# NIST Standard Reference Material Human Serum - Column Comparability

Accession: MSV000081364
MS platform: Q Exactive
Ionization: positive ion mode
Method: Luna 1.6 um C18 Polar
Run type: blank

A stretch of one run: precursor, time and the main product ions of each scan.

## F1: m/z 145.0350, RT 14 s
84.9597 100
122.0191 52
102.9702 30
120.9807 21
59.9408 14
121.9660 12
117.9697 9
128.0191 8
133.9645 8
132.9567 8
118.9672 7
134.9723 6
97.0076 5
75.9356 5
115.9540 5
116.9618 5
56.9652 4
116.9718 4
100.9670 4
118.9774 3
138.9913 3
93.9460 3
100.0242 3
105.0030 2
62.9294 2
119.9750 2
85.9631 2

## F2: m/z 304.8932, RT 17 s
90.9766 100
253.8807 34
215.9009 12
84.9597 11
226.8949 9
137.1545 7
251.0495 7
208.9775 6
80.9479 6
66.0308 6
102.9698 6
80.9718 6
224.2417 6
129.0057 5

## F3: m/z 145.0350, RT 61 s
84.9597 100
122.0192 84
102.9702 32
120.9807 22
121.9661 15
97.0075 8
138.9912 3
56.9652 3
85.9631 3

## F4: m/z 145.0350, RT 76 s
84.9597 100
122.0191 70
102.9702 31
120.9807 21
121.9660 13
97.0075 7
56.9652 4
138.9914 3
85.9630 3
62.9294 2

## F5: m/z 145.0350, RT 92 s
84.9597 100
122.0192 74
102.9702 34
120.9807 22
121.9661 13
97.0075 7
56.9652 4
138.9912 3
85.9630 2

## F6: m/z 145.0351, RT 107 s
84.9598 100
122.0192 73
102.9702 32
120.9808 22
121.9661 15
97.0077 7
56.9652 5
62.9295 3
138.9913 3
85.9631 3

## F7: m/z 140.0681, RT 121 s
140.0682 100
74.0967 57
56.9653 40
116.9649 12
116.9721 9
114.0890 6
111.9682 5
113.9636 2
70.9420 2
100.0244 2
97.9916 1
118.0348 1
88.9525 1

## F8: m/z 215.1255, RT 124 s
215.1261 100
157.0261 24
151.9381 16
154.1219 6
176.9389 4

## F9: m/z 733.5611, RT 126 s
184.0733 100
86.0965 12
185.0770 12
124.9997 5
186.0778 2

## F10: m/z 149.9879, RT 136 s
87.0040 100
113.9637 27
131.9742 19
96.0093 15
67.9351 11
86.0063 10
126.9717 9
128.0191 7
110.0196 6
144.9826 5
140.9511 5
122.0964 4
77.9988 4
122.0191 3
68.9429 3
111.9684 3

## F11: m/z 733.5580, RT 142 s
184.0733 100
185.0768 12
86.0964 11
124.9998 5
186.0780 2

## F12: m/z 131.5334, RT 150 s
88.0042 100
97.0094 69
87.0040 37
89.0019 25
115.9639 23
98.0071 18
113.9636 13
117.9594 6
116.9720 5
111.0201 4
100.0140 4
96.0092 4
106.0147 3
78.9988 3
77.9988 2

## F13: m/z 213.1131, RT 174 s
213.1133 100
190.0034 5
172.0870 5
171.9935 3
133.0862 3
66.9220 2
58.0022 2

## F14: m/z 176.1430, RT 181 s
176.1429 100
135.0918 6
136.0870 6
158.0707 5
94.0652 4
134.0714 4
136.0991 4
107.9656 4
93.0366 3
93.0573 3
61.8845 3

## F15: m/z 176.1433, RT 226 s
176.1431 100
130.6032 7
89.7818 6
99.0229 6
67.7903 6
93.3605 6
88.8367 5
50.6660 5

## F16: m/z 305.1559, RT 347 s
305.1561 100
80.0495 12
134.0479 1

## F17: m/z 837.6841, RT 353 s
184.0732 100
86.0964 24
185.0767 11
146.9815 11
654.6153 7
124.9999 6
778.6060 3
186.0779 3
653.6041 3
87.0998 2
60.0812 2

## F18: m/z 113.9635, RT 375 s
71.0293 100
80.0345 34
72.9373 12
91.0010 11
90.9476 7
100.0243 4
90.0006 4
99.0058 3
62.0240 3
108.9584 2
100.0059 2
91.9997 2

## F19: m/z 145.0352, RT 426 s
84.9598 100
122.0192 65
102.9703 32
120.9809 21
121.9662 9
97.0077 6
56.9653 3
85.9631 3
138.9915 3

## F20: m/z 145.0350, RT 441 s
84.9597 100
122.0191 71
102.9701 34
120.9807 21
121.9660 20
97.0076 7
56.9652 5
62.9294 4
138.9911 4
85.9630 3

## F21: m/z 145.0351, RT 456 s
84.9597 100
122.0191 77
102.9702 32
121.9660 31
120.9807 24
97.0075 7
62.9294 7
56.9652 5
138.9913 3
103.9556 3
85.9631 2

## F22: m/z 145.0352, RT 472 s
84.9598 100
122.0193 79
102.9703 34
121.9662 31
120.9808 22
97.0076 7
62.9295 5
56.9652 4
103.9559 3
138.9912 3
85.9632 2

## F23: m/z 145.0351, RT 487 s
84.9598 100
122.0192 71
102.9702 29
121.9661 23
120.9808 21
97.0076 7
62.9294 4
56.9652 3
138.9912 3
85.9631 3

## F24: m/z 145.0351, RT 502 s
84.9598 100
122.0192 69
102.9702 32
121.9661 20
120.9808 20
97.0076 6
56.9653 5
62.9294 4
85.9633 3
138.9917 2

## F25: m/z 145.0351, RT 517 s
84.9598 100
122.0192 81
102.9703 35
120.9808 24
121.9661 21
97.0076 8
56.9652 4
138.9912 3
62.9295 3
85.9631 2

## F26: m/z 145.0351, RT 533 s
84.9598 100
122.0192 66
102.9703 31
120.9808 21
121.9662 14
97.0077 7
138.9915 4
56.9653 3
62.9295 3
85.9632 3

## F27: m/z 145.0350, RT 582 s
84.9597 100
122.0191 71
102.9701 34
120.9807 22
121.9660 13
97.0075 6
138.9914 4
56.9651 3
62.9293 2
85.9631 2

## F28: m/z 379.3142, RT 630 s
184.0732 100
262.2517 37
264.2691 15
86.0965 15
263.2568 6
185.0767 5
124.9999 5
82.0653 5
57.0703 5
312.1611 5
340.2823 4
234.0545 4
175.1674 4
69.0701 4
71.0859 4

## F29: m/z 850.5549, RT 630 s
184.0732 100
146.9814 58
86.0964 55
782.5600 7
91.9285 6
124.9995 6
95.0853 5
104.1068 5
587.2048 4
823.8333 4
723.4954 4
272.9602 4
163.0150 4
389.8850 3
66.8954 3

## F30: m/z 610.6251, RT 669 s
282.2783 100
310.3086 96
311.2932 66
299.3055 39
565.5682 38
281.2946 35
309.3265 28
283.2807 9
539.2668 8
108.0638 8
538.9012 8
301.2237 7

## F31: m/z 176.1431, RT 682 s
176.1436 100
158.0714 5
136.0868 4

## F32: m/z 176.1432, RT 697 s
176.1432 100
148.1136 4

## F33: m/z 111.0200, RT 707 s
70.0654 100
97.0094 44
88.0043 36
87.0042 12
89.0019 10
67.8861 6

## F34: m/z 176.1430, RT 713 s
176.1432 100
163.5943 5
53.6877 3
